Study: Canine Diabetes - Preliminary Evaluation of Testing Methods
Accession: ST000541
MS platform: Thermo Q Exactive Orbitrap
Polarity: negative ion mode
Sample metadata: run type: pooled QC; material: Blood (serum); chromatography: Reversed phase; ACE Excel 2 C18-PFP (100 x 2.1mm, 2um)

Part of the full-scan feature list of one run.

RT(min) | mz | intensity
6.92 | 98.0245 | 2.2e5
6.92 | 89.0239 | 1.4e5
6.92 | 108.0202 | 1.2e5
6.92 | 145.0255 | 5.3e4
6.92 | 139.0513 | 4.1e4
6.93 | 99.0197 | 1.6e5
6.96 | 97.0404 | 8.5e4
7.02 | 119.0251 | 4.9e4
7.02 | 125.0357 | 2.1e5
7.02 | 84.0280 | 4.3e4
7.02 | 155.9915 | 6.7e4
7.02 | 124.0278 | 4.2e4
7.03 | 91.0296 | 4.5e4
7.03 | 78.9585 | 3.5e4
7.03 | 92.0250 | 2.0e5
7.03 | 89.0239 | 1.4e5
7.04 | 88.9654 | 5.0e4
7.05 | 145.0507 | 2.4e5
7.07 | 150.0309 | 5.2e4
7.09 | 89.0239 | 1.5e5
7.11 | 185.0456 | 3.8e4
7.14 | 126.0309 | 6.5e4
7.14 | 199.0069 | 4.0e4
7.16 | 134.0361 | 8.3e4
7.16 | 82.0293 | 3.8e4
7.23 | 92.9745 | 5.4e4
7.24 | 93.0075 | 9.8e4
7.25 | 390.1783 | 5.0e4
7.27 | 168.8362 | 5.2e4
7.28 | 164.8361 | 2.1e5
7.28 | 407.0263 | 1.5e5
7.28 | 379.0015 | 1.4e5
7.28 | 353.0078 | 1.2e5
7.28 | 385.0189 | 1.0e5
7.28 | 191.0197 | 9.5e4
7.28 | 170.8333 | 6.5e4
7.28 | 446.9893 | 5.3e4
7.28 | 355.0046 | 5.1e4
7.28 | 613.0877 | 3.8e4
7.28 | 393.0265 | 3.6e4
7.28 | 317.0310 | 3.6e4
7.28 | 148.0516 | 6.8e4
7.28 | 154.0622 | 3.9e4
7.30 | 136.8629 | 2.4e5
7.30 | 92.0250 | 1.7e5
7.30 | 495.0625 | 5.0e4
7.31 | 180.9234 | 4.3e4
7.32 | 125.8999 | 9.4e4
7.33 | 89.0240 | 1.5e5
7.33 | 180.8996 | 8.2e4
7.33 | 123.9021 | 1.6e5
7.33 | 114.9362 | 6.7e4
7.33 | 121.0408 | 6.1e4
7.34 | 91.0296 | 3.8e4
7.34 | 90.9924 | 9.0e4
7.34 | 140.0466 | 1.0e5
7.34 | 163.0625 | 5.0e4
7.35 | 348.9682 | 6.6e4
7.35 | 166.0621 | 5.1e4
7.35 | 172.8678 | 5.1e4
7.35 | 427.0006 | 4.9e4
7.35 | 407.0263 | 2.5e5
7.35 | 353.0078 | 2.1e5
7.35 | 109.0407 | 2.1e5
7.35 | 385.0184 | 1.8e5
7.35 | 191.0198 | 1.1e5
7.35 | 170.8333 | 9.1e4
7.35 | 158.8467 | 8.3e4
7.35 | 168.8362 | 5.9e4
7.35 | 339.0147 | 5.2e4
7.35 | 374.9901 | 4.7e4
7.35 | 629.0540 | 3.8e4
7.36 | 173.0091 | 1.8e5
7.36 | 613.0880 | 1.2e5
7.36 | 446.9896 | 9.8e4
7.36 | 164.0466 | 8.3e4
7.36 | 339.0388 | 7.8e4
7.36 | 172.8305 | 6.7e4
7.36 | 166.8333 | 4.3e4
7.36 | 368.9730 | 3.9e4
7.36 | 87.0050 | 3.6e4
7.36 | 124.0516 | 8.5e4
7.36 | 170.8709 | 7.5e4
7.36 | 194.0570 | 4.6e4
7.36 | 126.8811 | 3.9e4
7.38 | 122.0361 | 1.9e5
7.38 | 92.0250 | 1.7e5
7.39 | 217.0128 | 4.0e4
7.41 | 90.9924 | 8.6e4
7.45 | 136.0516 | 1.4e5
7.47 | 226.9275 | 5.5e4
7.47 | 92.0250 | 1.6e5
7.48 | 320.8860 | 4.2e4
7.49 | 310.9311 | 1.1e5
7.50 | 304.9140 | 1.6e5
7.50 | 258.9151 | 5.9e4
7.51 | 316.9475 | 3.9e4
7.51 | 156.8954 | 3.7e4
7.54 | 154.8986 | 4.7e4
7.56 | 136.9098 | 4.1e4
7.56 | 232.9146 | 8.7e4
7.57 | 372.9013 | 4.3e4
7.58 | 120.0567 | 5.6e4
7.59 | 89.9910 | 1.3e5
7.61 | 170.9444 | 7.3e4
7.61 | 248.9603 | 1.4e5
7.61 | 197.9631 | 9.8e4
7.63 | 92.9276 | 7.0e4
7.63 | 343.0806 | 6.5e4
7.63 | 291.0789 | 5.8e4
7.63 | 208.9346 | 4.5e4
7.63 | 97.0041 | 1.9e5
7.63 | 107.0361 | 5.4e4
7.63 | 210.9724 | 4.4e4
7.63 | 179.0573 | 4.2e4
7.64 | 242.0781 | 2.6e5
7.64 | 133.0143 | 1.7e5
7.64 | 145.0510 | 1.4e5
7.64 | 326.0305 | 1.1e5
7.64 | 412.2034 | 1.0e5
7.64 | 116.0501 | 9.1e4
7.64 | 295.0491 | 6.9e4
7.64 | 658.2662 | 5.9e4
7.64 | 129.0194 | 5.7e4
7.64 | 304.0783 | 5.6e4
7.64 | 664.2825 | 5.2e4
7.64 | 215.0017 | 4.5e4
7.64 | 302.0892 | 4.2e4
7.64 | 726.2531 | 3.8e4
7.64 | 665.2862 | 3.7e4
7.64 | 165.0193 | 2.4e5
7.64 | 80.9744 | 1.7e5
7.64 | 503.1797 | 1.5e5
7.64 | 352.0316 | 1.2e5
7.64 | 273.0832 | 1.0e5
7.64 | 494.1439 | 1.0e5
7.64 | 191.0197 | 9.4e4
7.64 | 132.9950 | 8.2e4
7.64 | 117.0193 | 7.9e4
7.64 | 326.0598 | 6.6e4
7.64 | 131.0359 | 5.5e4
7.64 | 500.1598 | 5.0e4
7.64 | 513.1345 | 5.0e4
7.64 | 565.1495 | 4.8e4
7.64 | 249.0879 | 4.5e4
7.64 | 144.9919 | 4.5e4
7.64 | 228.0827 | 4.1e4
7.64 | 161.0464 | 3.9e4
7.64 | 331.9739 | 3.8e4
7.64 | 674.2382 | 3.7e4
7.64 | 116.9285 | 3.6e4
7.64 | 72.9925 | 2.1e5
7.64 | 333.0396 | 1.3e5
7.64 | 380.0489 | 6.6e4
7.64 | 94.9805 | 5.1e4
7.64 | 175.0622 | 5.0e4
7.64 | 91.0296 | 3.8e4
7.64 | 407.1724 | 3.7e4
7.64 | 239.0593 | 3.7e4
7.65 | 261.0412 | 8.1e4
7.65 | 404.0465 | 1.1e5
7.65 | 332.0475 | 7.4e4
7.65 | 339.0570 | 6.3e4
7.65 | 284.0964 | 4.7e4
7.66 | 320.0719 | 4.7e4
7.66 | 152.9785 | 2.0e5
7.66 | 98.0245 | 1.5e5
7.66 | 232.9793 | 3.9e4
7.72 | 240.9280 | 5.5e4
7.73 | 136.9324 | 4.0e4
7.81 | 131.0714 | 9.2e4
7.81 | 96.0088 | 5.3e4
7.82 | 226.9276 | 5.6e4
7.86 | 159.0663 | 1.3e5
7.89 | 230.9557 | 8.0e4
7.89 | 90.9802 | 3.6e4
7.91 | 231.9315 | 5.2e4
7.93 | 154.9283 | 3.9e4
7.97 | 349.0694 | 4.3e4
7.98 | 359.0983 | 4.7e4
8.00 | 245.0929 | 8.0e4
8.02 | 84.9903 | 5.9e4
8.04 | 98.0245 | 1.1e5
8.08 | 320.8862 | 5.2e4
8.09 | 92.9276 | 6.7e4
8.11 | 215.0827 | 1.1e5
8.11 | 286.0889 | 8.2e4
8.11 | 372.9013 | 4.9e4
8.13 | 203.0926 | 3.5e4
8.17 | 98.0245 | 9.5e4
8.17 | 145.0870 | 7.1e4
8.17 | 233.0066 | 3.5e4
8.19 | 98.0245 | 9.3e4
8.20 | 304.9139 | 1.6e5
8.22 | 154.8986 | 5.4e4
8.23 | 186.1134 | 8.5e4
8.23 | 391.0317 | 5.4e4
8.23 | 94.9247 | 5.1e4
8.23 | 399.0787 | 4.1e4
8.24 | 323.0440 | 7.4e4
8.24 | 92.9276 | 6.9e4
8.24 | 119.9470 | 1.4e5
8.24 | 229.0981 | 1.3e5
8.24 | 170.9444 | 9.6e4
8.24 | 300.1045 | 5.2e4
8.25 | 129.9758 | 1.3e5
8.26 | 92.9745 | 4.0e4
8.26 | 98.0245 | 9.6e4
8.31 | 234.9115 | 3.5e4
8.31 | 93.0074 | 9.3e4
8.31 | 98.0245 | 9.1e4
8.33 | 166.9243 | 2.0e5
8.33 | 232.9145 | 1.1e5
8.33 | 247.1186 | 9.6e4
8.33 | 92.9276 | 6.4e4
8.35 | 93.0074 | 9.3e4
8.37 | 232.1170 | 9.0e4
8.37 | 156.8954 | 3.7e4
8.38 | 98.0245 | 8.4e4
8.38 | 316.9474 | 4.7e4
8.39 | 164.9569 | 1.5e5
8.40 | 300.9020 | 3.8e4
8.40 | 310.9309 | 1.3e5
8.40 | 180.8996 | 9.4e4
8.40 | 258.9156 | 7.0e4
8.40 | 188.9331 | 4.0e4
8.41 | 92.9745 | 4.3e4
8.41 | 287.1036 | 8.9e4
8.42 | 136.9098 | 4.9e4
8.42 | 391.0316 | 9.4e4
8.43 | 104.9537 | 1.9e5
8.43 | 102.9488 | 4.9e4
8.43 | 92.9276 | 6.8e4
8.44 | 248.9603 | 1.4e5
8.45 | 187.0975 | 5.5e4
8.45 | 305.0966 | 4.3e4
8.46 | 93.0074 | 9.8e4
8.47 | 378.9182 | 4.9e4
8.49 | 98.0244 | 8.4e4
8.49 | 146.9661 | 1.0e5
8.49 | 197.9631 | 9.9e4
8.49 | 121.9442 | 4.7e4
8.49 | 126.8811 | 1.3e5
8.49 | 128.8782 | 9.3e4
8.49 | 154.9742 | 7.4e4
8.50 | 170.8709 | 2.4e5
8.50 | 172.8678 | 1.7e5
8.50 | 158.8467 | 1.2e5
8.50 | 93.0075 | 1.0e5
8.50 | 170.8334 | 9.5e4
8.50 | 166.8330 | 6.6e4
8.50 | 168.8362 | 6.4e4
8.50 | 172.8304 | 6.4e4
8.50 | 481.2645 | 4.5e4
8.50 | 187.8610 | 3.9e4
8.50 | 90.9799 | 3.7e4
8.50 | 399.9954 | 4.2e4
8.51 | 292.0373 | 1.5e5
8.51 | 385.0263 | 4.7e4
8.51 | 232.4533 | 1.5e5
8.51 | 332.0083 | 9.4e4
8.51 | 159.0067 | 8.6e4
8.51 | 531.1177 | 5.3e4
8.51 | 352.0122 | 3.8e4
8.51 | 231.7086 | 1.7e5
8.51 | 758.1923 | 1.5e5
8.51 | 503.1204 | 1.5e5
8.51 | 232.9907 | 4.5e4
8.52 | 509.1358 | 2.4e5
8.52 | 736.2087 | 2.2e5
8.52 | 742.2265 | 2.0e5
8.52 | 549.1248 | 2.0e5
8.52 | 241.9610 | 1.4e5
8.52 | 330.0589 | 1.2e5
8.52 | 465.1724 | 1.1e5
8.52 | 71.0106 | 4.9e4
8.52 | 296.0528 | 4.7e4
8.52 | 526.1056 | 4.4e4
8.52 | 362.0405 | 2.2e5
8.52 | 344.0590 | 1.8e5
8.52 | 231.7188 | 9.8e4
8.52 | 294.0573 | 6.0e4
8.52 | 73.0649 | 5.8e4
8.53 | 525.1015 | 1.2e5
8.53 | 352.0408 | 8.0e4
8.53 | 390.0386 | 7.6e4
8.53 | 247.9057 | 5.2e4
8.53 | 504.1238 | 4.3e4
8.53 | 593.0879 | 4.1e4
8.53 | 384.0226 | 2.4e5
8.53 | 306.0069 | 6.9e4
8.53 | 132.0302 | 5.8e4
8.53 | 291.0441 | 5.4e4
8.53 | 510.1388 | 4.9e4
8.53 | 312.0239 | 8.1e4
8.53 | 452.0096 | 5.1e4
8.53 | 445.9927 | 3.9e4
8.54 | 158.8467 | 1.3e5
8.54 | 166.8331 | 5.6e4
8.54 | 187.8610 | 3.8e4
8.54 | 161.8424 | 3.7e4
8.54 | 170.8709 | 2.5e5
8.54 | 172.8679 | 1.8e5
8.54 | 361.2233 | 1.6e5
8.54 | 126.8811 | 1.3e5
8.54 | 128.8781 | 8.5e4
8.54 | 170.8334 | 8.0e4
8.54 | 172.8305 | 7.2e4
8.54 | 168.8362 | 6.4e4
8.54 | 243.1134 | 2.3e5
8.54 | 230.9557 | 6.1e4
8.55 | 156.9754 | 6.4e4
8.55 | 154.8986 | 5.1e4
8.55 | 218.9458 | 3.9e4
8.55 | 121.0296 | 1.7e5
8.55 | 103.0147 | 5.2e4
8.55 | 127.0504 | 5.0e4
8.55 | 115.0148 | 4.1e4
8.55 | 84.9903 | 3.8e4
8.55 | 182.8963 | 3.6e4
8.56 | 94.9247 | 4.5e4
8.57 | 257.0343 | 5.2e4
8.57 | 195.0638 | 1.6e5
8.60 | 168.9893 | 8.1e4
8.60 | 93.0074 | 9.0e4
8.60 | 212.9790 | 8.6e4
8.60 | 98.0245 | 7.7e4
8.61 | 226.9275 | 4.7e4
8.62 | 175.0974 | 9.2e4
8.63 | 277.0327 | 5.9e4
8.63 | 94.9247 | 5.0e4
8.64 | 361.2231 | 2.6e5
8.64 | 89.0241 | 1.4e5
8.64 | 93.0074 | 9.5e4
8.65 | 98.0245 | 8.0e4
8.67 | 93.0074 | 9.7e4
8.67 | 90.9801 | 3.7e4
8.70 | 92.9745 | 4.2e4
8.71 | 145.0870 | 4.4e4
8.72 | 429.2106 | 5.0e4
8.72 | 187.0976 | 4.8e4
8.73 | 92.9276 | 6.8e4
8.73 | 217.1080 | 7.7e4
8.73 | 261.1341 | 4.9e4
8.74 | 93.0075 | 1.0e5
8.74 | 98.0244 | 7.3e4
8.74 | 179.0348 | 3.7e4
8.76 | 228.9938 | 8.3e4
8.76 | 481.2653 | 7.7e4
8.77 | 343.0887 | 7.2e4
8.77 | 157.0870 | 4.6e4
8.78 | 175.9594 | 1.8e5
8.78 | 279.1348 | 1.2e5
8.78 | 127.0764 | 4.6e4
8.80 | 239.0537 | 5.5e4
8.81 | 93.0074 | 9.5e4
8.81 | 481.2653 | 6.2e4
8.81 | 320.8862 | 5.8e4
8.82 | 98.0245 | 6.9e4
8.82 | 305.1605 | 4.0e4
8.82 | 234.9114 | 3.7e4
8.85 | 164.9569 | 1.5e5
8.86 | 372.9012 | 5.1e4
8.88 | 201.1132 | 7.8e4
8.88 | 259.1184 | 3.9e4
8.88 | 93.0074 | 9.2e4
8.89 | 166.9243 | 1.9e5
8.89 | 98.0244 | 7.2e4
8.93 | 361.2231 | 2.3e5
8.95 | 304.9138 | 1.6e5
8.97 | 156.8954 | 3.9e4
8.98 | 179.0348 | 3.7e4
8.99 | 98.0244 | 7.6e4
9.00 | 93.0074 | 1.0e5
9.00 | 231.1236 | 6.6e4
9.01 | 90.9802 | 3.6e4
9.02 | 429.2103 | 6.7e4
9.05 | 178.9489 | 1.2e5
9.05 | 93.0074 | 9.9e4
9.08 | 98.0244 | 7.2e4
9.09 | 93.0074 | 9.9e4
9.09 | 92.9276 | 7.2e4
9.13 | 149.0243 | 6.8e4
9.15 | 93.0074 | 9.6e4
9.15 | 463.2550 | 3.6e4
9.18 | 232.9145 | 1.0e5
9.19 | 101.0242 | 4.6e4
9.19 | 251.1306 | 4.1e4
9.20 | 319.1300 | 7.8e4
9.20 | 98.0244 | 7.0e4
9.21 | 93.0074 | 9.4e4
9.21 | 252.1366 | 3.8e4
9.22 | 243.1235 | 1.6e5
9.22 | 121.9441 | 5.7e4
9.22 | 253.1444 | 4.0e4
9.22 | 158.9785 | 1.9e5
9.22 | 277.0667 | 8.0e4
9.22 | 176.9603 | 7.1e4
9.23 | 271.0498 | 1.4e5
9.23 | 339.0372 | 4.2e4
